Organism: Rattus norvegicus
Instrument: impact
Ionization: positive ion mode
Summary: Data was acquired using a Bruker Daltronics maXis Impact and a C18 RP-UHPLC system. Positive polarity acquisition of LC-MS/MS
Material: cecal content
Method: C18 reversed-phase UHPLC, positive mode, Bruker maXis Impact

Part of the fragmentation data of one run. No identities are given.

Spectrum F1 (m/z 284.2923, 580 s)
284.2911 100
266.2833 18
251.9085 8
238.8740 10
233.8965 17
230.8656 8
228.8915 20
220.8686 6
215.8869 8
210.8811 16
133.9705 6
115.9636 9
98.0954 6
84.0802 18

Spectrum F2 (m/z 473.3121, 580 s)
473.3141 8
471.3252 9
418.2623 8
417.2514 24
363.1961 4
362.1920 32
361.1891 100
307.1050 4
306.1338 11
305.1273 52
250.0683 3
249.0652 14
173.0359 3

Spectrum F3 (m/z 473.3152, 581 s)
473.3124 5
471.3272 10
418.2609 6
417.2560 18
362.1922 23
361.1924 100
306.1280 8
305.1280 56
249.0624 21

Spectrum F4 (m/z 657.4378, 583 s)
654.4155 100
654.0753 74
579.3378 31
461.2682 30
405.2460 37
374.2006 32
233.1725 37
177.1084 34
175.1355 51
117.0886 63
115.0757 64
103.0386 56
99.0794 53
87.0433 36

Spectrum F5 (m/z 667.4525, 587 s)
664.7604 53
664.4297 64
664.0939 65
505.2920 54
447.2585 50
432.2730 49
405.2380 47
391.1925 45
233.1754 56
175.1315 95
133.0860 79
117.0891 100
103.0368 47
87.0437 85

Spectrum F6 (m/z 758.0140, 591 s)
758.0143 100
679.4471 7
621.4106 7
563.3741 9
505.3277 9
447.2886 9
389.2514 8
233.1733 5
175.1309 4
157.1197 5
117.0897 17
115.0759 4
99.0798 7
87.0423 4

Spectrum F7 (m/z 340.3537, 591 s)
340.3546 100
88.0768 11

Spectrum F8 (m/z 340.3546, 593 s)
340.3541 100
88.0748 18

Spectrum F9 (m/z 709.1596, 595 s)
709.1602 59
707.4591 17
707.1650 100
360.0214 6
359.0596 9
358.0630 8
357.0647 16
301.0589 17
300.0597 8
225.0568 10
224.0648 6
223.0628 6
133.0848 5
117.0913 8

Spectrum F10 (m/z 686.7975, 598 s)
684.4527 46
683.7707 68
683.4331 43
681.4303 35
637.4207 35
511.3265 35
190.8992 46
177.1106 83
175.1294 42
133.0836 83
117.0885 100
103.0380 34
87.0446 78
81.0322 39

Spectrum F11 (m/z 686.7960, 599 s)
684.1166 47
683.7870 66
683.4382 70
621.3962 61
535.3333 59
465.2659 46
190.9015 49
175.1290 45
157.1217 56
133.0843 91
117.0894 100
115.0748 54
99.0798 73
89.0600 51

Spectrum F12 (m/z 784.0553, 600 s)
782.1787 22
781.8516 46
781.5100 58
781.1748 100
780.8417 66
621.4152 27
506.3361 18
505.3328 31
447.2856 32
389.2514 28
233.1716 18
175.1305 43
117.0901 51
99.0795 26

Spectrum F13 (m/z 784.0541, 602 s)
781.8394 28
781.5126 80
781.1721 100
780.8318 63
679.4446 26
563.3704 45
505.3274 42
447.2854 36
389.2470 35
371.2365 22
186.1221 25
175.1309 59
157.1055 23
117.0883 66

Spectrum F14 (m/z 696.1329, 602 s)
693.4301 25
692.7690 63
679.4338 26
674.1061 26
673.7633 26
593.3496 29
233.1666 25
177.1121 30
175.1304 100
157.1233 40
117.0882 48
115.0736 52
99.0797 27
87.0432 46

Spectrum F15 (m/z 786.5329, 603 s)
786.5349 100
737.5003 3
679.4486 4
621.4153 7
564.3747 4
563.3700 8
505.3267 7
447.2871 10
389.2457 5
233.1669 4
175.1335 6
157.1196 7
157.1022 6
117.0881 7

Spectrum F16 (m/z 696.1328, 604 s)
693.4492 47
693.1183 66
692.7574 34
692.4369 100
678.4519 29
621.3920 26
565.3521 33
549.3345 30
468.2915 28
433.2389 25
157.1176 64
133.0845 29
117.0895 45
87.0435 35

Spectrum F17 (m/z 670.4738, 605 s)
668.7651 57
668.4311 77
668.0977 100
563.3690 11
505.3283 12
477.2966 11
447.2839 17
407.2207 12
233.1707 12
175.1309 24
157.1210 13
133.0834 15
117.0890 24
87.0442 20

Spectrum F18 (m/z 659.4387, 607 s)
659.4353 100
639.4055 9
621.3948 8
505.3271 8
463.2809 8
447.2525 8
403.2431 9
367.2147 7
233.1721 9
175.1303 18
133.0837 11
117.0900 22
115.0730 14
108.0848 8

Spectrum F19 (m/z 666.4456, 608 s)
663.7552 31
663.4249 100
663.0865 24
644.7494 23
446.2635 34
389.2013 23
284.8120 29
175.1309 56
157.1177 40
133.0844 43
117.0894 57
115.0743 34
99.0790 40
87.0429 28

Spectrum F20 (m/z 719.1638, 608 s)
717.5520 24
717.4725 79
717.1302 38
716.7954 60
709.4279 26
681.4244 27
579.3704 25
477.3008 25
381.2313 35
233.1737 36
175.1290 60
117.0898 100
99.0782 26
87.0423 33

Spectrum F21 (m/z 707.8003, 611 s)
707.7966 100
705.4656 5
651.4016 5
607.3871 5
491.3147 5
447.2782 5
439.2760 5
432.2626 5
361.2160 5
175.1313 9
157.1223 6
117.0902 11
99.0819 7
87.0448 6

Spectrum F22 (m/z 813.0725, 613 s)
737.4960 43
679.4536 42
621.4066 53
563.3609 47
505.3287 61
447.2884 87
389.2481 58
331.2042 36
233.1737 47
186.1253 61
175.1302 60
157.1214 50
157.1017 47
117.0902 100

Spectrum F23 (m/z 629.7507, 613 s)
629.7487 100
621.4141 6
563.3689 6
497.3132 5
449.2678 7
447.2899 9
357.0692 6
356.0650 8
355.0683 16
299.0569 9
225.0376 7
223.0625 11
117.0889 7
115.0744 6

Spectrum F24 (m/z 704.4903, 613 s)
702.7849 67
702.4582 100
702.1158 90
371.0961 25
360.0261 24
359.0253 31
356.0618 24
355.0639 67
299.0594 21
223.0617 56
175.1296 37
133.0851 25
117.0902 42
99.0793 22

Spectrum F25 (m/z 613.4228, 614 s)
611.3834 40
579.3593 54
563.3737 99
505.3307 98
495.3140 38
463.2800 48
447.2847 100
405.2409 47
389.2480 78
313.1995 52
117.0910 70
107.9647 39
99.0781 40
87.0436 51

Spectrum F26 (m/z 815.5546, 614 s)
815.5521 100
795.5361 4
737.4960 8
679.4520 7
621.4090 8
563.3694 10
505.3269 11
447.2866 10
389.2444 8
233.1684 4
175.1314 7
157.1181 4
157.1019 5
117.0897 10

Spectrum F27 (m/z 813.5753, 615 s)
795.5387 32
737.4964 50
679.4572 61
621.4081 73
563.3722 60
505.3259 75
447.2870 88
389.2511 53
233.1731 42
175.1291 64
157.1199 43
157.1017 38
117.0888 100
115.0720 36

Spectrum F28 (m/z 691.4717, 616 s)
689.4265 44
688.7861 39
688.4461 42
688.1117 69
433.2503 39
407.2246 36
361.2141 37
190.9002 65
175.1299 100
157.1202 36
133.0850 52
117.0888 93
99.0792 46
89.0592 47

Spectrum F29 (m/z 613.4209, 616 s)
611.4079 41
563.3648 51
521.3145 40
505.3299 47
463.2897 63
447.2846 100
417.2588 44
389.2473 64
175.1282 56
157.1201 61
157.0977 41
133.0828 56
117.0890 70
107.9666 62

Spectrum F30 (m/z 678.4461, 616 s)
678.4453 100
676.4399 8
675.9402 5
675.5148 6
675.4290 16
507.3072 5
461.2732 5
424.2635 6
175.1318 5
157.1199 6
133.0832 10
117.0886 8
99.0796 10
89.0603 6

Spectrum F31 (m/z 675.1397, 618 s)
673.4384 49
673.1107 63
672.7725 100
563.3655 19
505.3261 22
433.2690 22
233.1777 30
197.1107 19
175.1293 64
157.1191 33
133.0833 28
117.0891 61
89.0591 20
87.0434 25

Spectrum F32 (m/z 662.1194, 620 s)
658.7568 29
505.3298 41
493.2910 28
491.3139 30
477.2965 26
460.2891 26
447.2932 46
389.2474 35
375.2366 30
233.1711 34
175.1301 59
157.1216 41
117.0899 100
99.0787 39

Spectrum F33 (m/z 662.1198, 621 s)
658.7662 43
621.4074 31
609.3726 31
563.3707 30
447.2807 38
403.2429 27
374.2301 28
319.1696 29
233.1735 29
175.1320 49
157.1176 37
117.0887 100
115.0743 33
87.0438 32

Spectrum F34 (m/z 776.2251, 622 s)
429.0827 23
372.0970 17
371.0966 39
360.0254 13
359.0235 43
357.0638 24
356.0657 33
355.0647 100
300.0593 14
299.0585 56
297.0793 13
285.0073 25
223.0606 36
167.0538 13

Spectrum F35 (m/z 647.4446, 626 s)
644.0886 52
623.3911 45
505.3320 82
468.2931 53
467.3014 55
449.2695 60
447.2864 100
391.2251 74
333.1853 53
186.1214 57
175.1310 85
117.0891 83
108.0839 60
99.0800 46

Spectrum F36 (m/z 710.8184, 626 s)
707.7990 83
707.4628 77
707.1268 51
695.4439 50
439.2782 52
424.2680 41
233.1732 44
175.1309 100
157.1203 66
133.0830 80
117.0889 82
115.0731 50
99.0791 71
87.0436 48

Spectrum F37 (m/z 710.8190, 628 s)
708.1285 51
707.7980 48
707.4653 100
707.1243 88
489.3113 37
449.2737 44
447.2805 49
439.2700 37
233.1689 44
175.1307 71
157.1201 44
133.0828 38
117.0897 60
108.0842 36

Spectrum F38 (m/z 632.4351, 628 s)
621.4087 83
563.3688 65
521.3256 76
505.3267 100
504.3179 58
447.2864 71
405.2426 70
389.2407 100
357.0649 58
186.1211 95
175.1285 69
157.1033 65
117.0914 94
108.0853 53

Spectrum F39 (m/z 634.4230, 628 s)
634.4197 100
632.4141 5
631.4130 5
621.4144 5
563.3671 5
505.3316 9
463.2770 5
447.2911 5
446.2856 5
417.2580 7
389.2466 9
175.1297 5
117.0906 11
115.0728 5

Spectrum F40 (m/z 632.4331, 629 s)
632.4252 53
629.4102 51
621.4070 62
505.3303 89
447.2889 100
417.2603 62
405.2396 55
355.0651 70
347.1992 77
175.1287 57
157.1201 50
133.0849 47
117.0892 88
99.0779 48

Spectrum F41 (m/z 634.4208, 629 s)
634.4212 100
632.4281 4
621.4168 4
505.3268 7
463.2828 4
447.2902 11
446.2827 6
405.2425 6
389.2414 7
331.2040 4
233.1714 4
117.0883 7
115.9645 4
87.0450 4

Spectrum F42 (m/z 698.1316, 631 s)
698.1287 100
679.4615 5
491.3096 5
424.2696 6
419.2578 8
389.2467 7
305.1557 5
190.8982 7
175.1293 12
157.1206 8
133.0843 6
117.0902 11
115.0756 5
99.0782 8

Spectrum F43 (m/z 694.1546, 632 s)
692.4522 100
692.1114 74
679.4567 24
621.4103 23
563.3674 31
505.3263 29
447.2862 22
389.2448 28
233.1727 24
190.8998 70
177.1078 35
175.1318 29
157.1212 23
117.0886 50

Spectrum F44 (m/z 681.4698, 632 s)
679.4499 100
679.1876 29
678.4380 47
678.1107 36
651.4163 29
447.2850 29
431.2638 25
190.9017 52
157.1193 37
133.0850 25
117.0892 61
99.0794 32
89.0574 39
87.0440 48

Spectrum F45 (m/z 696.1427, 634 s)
693.1239 67
692.7812 71
679.4494 65
621.4136 98
563.3665 52
454.2799 43
447.2873 51
425.2557 42
389.2443 77
190.8996 100
175.1293 90
157.1189 57
133.0838 50
117.0885 81

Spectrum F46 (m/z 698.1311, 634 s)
698.1284 100
679.4466 8
621.4051 9
563.3680 11
512.3174 7
505.3289 10
447.2871 9
389.2499 11
367.2184 7
363.1959 8
190.8972 8
186.1250 10
175.1324 8
117.0891 12

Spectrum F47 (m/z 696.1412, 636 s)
693.4476 32
692.7886 72
692.4519 41
679.4561 32
563.3745 44
505.3226 37
447.2888 38
389.2413 59
233.1707 41
190.8974 100
175.1339 35
133.0850 38
117.0897 49
115.0732 38

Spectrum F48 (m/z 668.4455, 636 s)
668.4428 100
563.3710 5
505.3362 5
497.3125 5
449.2682 5
447.2877 7
446.2778 4
439.2759 5
409.2620 5
389.2512 4
175.1298 6
157.1188 4
117.0891 8
87.0427 4

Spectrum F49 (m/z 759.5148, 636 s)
756.8374 39
756.5040 44
756.1574 100
755.8214 89
755.4864 27
709.4330 31
417.2654 27
233.1744 27
177.1072 33
175.1324 49
133.0852 43
117.0890 96
99.0802 33
87.0429 37

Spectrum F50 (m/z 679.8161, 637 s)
678.1136 69
677.7745 100
677.4366 98
621.4177 40
551.3268 25
505.3299 44
461.2866 29
447.2889 34
433.2683 27
389.2474 33
190.8983 42
175.1306 27
157.1198 35
117.0892 52

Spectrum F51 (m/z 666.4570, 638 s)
663.7706 49
663.4267 78
623.3873 57
621.4102 56
505.3252 57
447.2883 100
439.7817 51
433.2754 46
410.2530 48
389.2432 50
175.1299 77
157.1208 74
117.0903 70
99.0806 54

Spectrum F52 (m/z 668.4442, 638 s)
668.4435 100
621.4094 4
505.3293 4
497.3138 3
447.2903 6
439.2772 6
410.2579 4
391.2227 3
389.2558 5
371.2371 4
352.2074 4
177.1103 4
175.1305 7
117.0897 5

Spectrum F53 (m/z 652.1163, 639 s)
649.0906 46
637.3972 50
621.4076 48
579.3570 44
505.3350 64
463.2875 51
447.2828 100
417.2619 44
409.2592 62
389.2467 52
175.1297 56
117.0915 94
115.0755 59
99.0794 75

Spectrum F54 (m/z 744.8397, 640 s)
742.1436 38
741.8137 71
741.4756 84
741.1459 79
653.4129 30
498.3057 34
233.1675 53
177.1080 30
175.1299 47
157.1181 58
133.0846 57
117.0900 100
99.0778 32
89.0599 35

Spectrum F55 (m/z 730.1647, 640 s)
727.4632 82
727.1486 63
726.8073 71
726.4811 61
579.3655 46
521.3241 46
410.2520 45
233.1711 56
175.1311 95
157.1202 100
133.0838 90
117.0878 96
99.0793 87
87.0441 44

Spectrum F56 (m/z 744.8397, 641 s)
741.8251 72
741.4770 96
741.1472 100
621.4060 46
563.3677 42
505.3274 43
389.2472 44
233.1715 40
175.1300 84
157.1210 53
133.0835 41
117.0891 54
115.0739 49
99.0786 47

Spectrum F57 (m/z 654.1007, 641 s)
654.1006 100
637.4067 5
621.4113 6
563.3782 5
505.3228 7
447.2874 9
446.2784 6
417.2553 5
409.2629 8
405.2393 5
389.2475 9
380.2383 7
175.1309 8
117.0893 6

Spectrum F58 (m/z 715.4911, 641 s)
713.1335 29
712.8040 44
712.4734 100
712.1360 50
709.4619 27
475.2866 26
453.2923 25
417.2552 30
405.2400 28
237.0751 28
175.1299 43
133.0844 46
117.0898 53
99.0797 31

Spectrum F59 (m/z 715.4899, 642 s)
712.8004 69
712.4622 99
712.1419 53
709.4642 54
637.4111 44
361.2150 39
352.2101 41
233.1743 50
175.1288 84
157.1201 59
133.0849 56
117.0888 100
115.0718 40
99.0787 78

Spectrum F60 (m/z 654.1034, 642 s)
654.1023 100
637.4017 5
621.4084 6
563.3682 8
505.3277 10
467.3059 7
447.2881 11
446.2831 7
417.2526 6
405.2394 5
389.2456 8
175.1304 6
117.0882 9
115.0762 6
